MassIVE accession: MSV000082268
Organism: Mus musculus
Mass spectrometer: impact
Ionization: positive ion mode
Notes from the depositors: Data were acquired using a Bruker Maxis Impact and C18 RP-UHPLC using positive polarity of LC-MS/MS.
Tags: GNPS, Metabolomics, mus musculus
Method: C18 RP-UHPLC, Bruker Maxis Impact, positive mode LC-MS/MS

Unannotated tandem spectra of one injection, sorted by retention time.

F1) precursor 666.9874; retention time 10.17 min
115.109, 321
117.092, 150
173.153, 999
174.153, 137
185.131, 298
231.194, 175
289.237, 180
371.241, 157
429.280, 287
558.016, 139

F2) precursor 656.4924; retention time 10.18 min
115.111, 618
117.090, 271
173.153, 999
231.194, 203
311.218, 151
369.260, 144
371.240, 232
427.301, 146
429.283, 166
445.315, 147

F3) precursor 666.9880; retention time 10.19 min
115.112, 495
117.090, 368
173.151, 999
185.133, 221
231.205, 174
311.221, 181
371.241, 181
427.305, 245
429.278, 174
445.302, 203

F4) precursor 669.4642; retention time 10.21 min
115.111, 5
173.152, 11
669.464, 999

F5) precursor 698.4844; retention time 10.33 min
173.151, 20
698.484, 999

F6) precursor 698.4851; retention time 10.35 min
115.110, 14
173.153, 22
185.136, 8
698.485, 999

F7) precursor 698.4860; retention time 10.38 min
115.113, 7
173.153, 10
698.485, 999

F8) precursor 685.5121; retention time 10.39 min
115.111, 484
117.091, 183
173.153, 999
174.158, 122
175.132, 138
231.197, 115
369.261, 167
371.241, 134
429.286, 164
543.387, 123

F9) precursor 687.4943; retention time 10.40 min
115.111, 728
117.090, 320
173.153, 999
174.156, 122
231.194, 216
311.219, 132
369.260, 208
371.239, 205
429.282, 173
487.324, 129

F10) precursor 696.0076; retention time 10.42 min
115.112, 522
117.093, 129
173.152, 999
175.133, 108
185.133, 135
214.154, 127
231.194, 212
369.261, 117
371.241, 112
430.289, 134

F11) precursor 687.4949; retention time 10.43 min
115.111, 534
116.113, 95
117.091, 288
173.153, 999
231.194, 182
311.217, 124
369.260, 104
371.242, 198
429.281, 172
485.343, 97

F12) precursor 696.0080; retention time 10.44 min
115.111, 668
117.090, 175
173.153, 999
174.156, 213
185.135, 173
231.195, 160
447.296, 146
485.341, 169
621.417, 162
